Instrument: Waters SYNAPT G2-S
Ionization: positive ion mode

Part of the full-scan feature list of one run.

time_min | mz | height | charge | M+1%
12.68 | 182.850 | 9.2e2 | - | -
12.68 | 180.430 | 9.0e2 | - | -
12.68 | 114.019 | 8.5e2 | - | -
12.68 | 115.788 | 7.9e2 | - | -
12.68 | 114.034 | 7.9e2 | - | -
12.68 | 114.188 | 6.9e2 | - | -
12.68 | 180.560 | 5.2e2 | - | -
12.68 | 180.614 | 5.2e2 | - | -
12.70 | 115.739 | 1.3e3 | - | -
12.70 | 182.701 | 1.2e3 | - | -
12.70 | 180.535 | 1.2e3 | - | -
12.70 | 180.416 | 1.1e3 | - | -
12.70 | 115.683 | 1.1e3 | - | -
12.70 | 115.806 | 9.5e2 | - | -
12.70 | 182.629 | 9.2e2 | - | -
12.70 | 180.462 | 9.1e2 | - | -
12.70 | 114.139 | 7.7e2 | - | -
12.70 | 180.364 | 7.1e2 | - | -
12.70 | 115.594 | 7.1e2 | - | -
12.70 | 115.888 | 7.1e2 | - | -
12.70 | 114.123 | 7.0e2 | - | -
12.70 | 114.001 | 6.8e2 | - | -
12.70 | 180.391 | 6.6e2 | - | -
12.70 | 182.533 | 6.0e2 | - | -
12.70 | 115.429 | 5.3e2 | - | -
12.71 | 180.620 | 6.1e2 | - | -
12.71 | 180.597 | 5.9e2 | - | -
12.71 | 118.294 | 5.7e2 | - | -
12.71 | 180.569 | 5.7e2 | - | -
12.71 | 183.906 | 5.6e2 | - | -
12.71 | 115.439 | 5.5e2 | - | -
12.73 | 115.629 | 9.0e2 | - | -
12.73 | 114.058 | 8.9e2 | - | -
12.73 | 180.451 | 6.4e2 | - | -
12.73 | 612.181 | 6.1e2 | - | -
12.73 | 114.015 | 5.2e2 | - | -
12.73 | 279.094 | 5.1e2 | - | -
12.73 | 182.262 | 5.0e2 | - | -
12.75 | 114.067 | 1.3e3 | - | -
12.75 | 182.787 | 8.0e2 | - | -
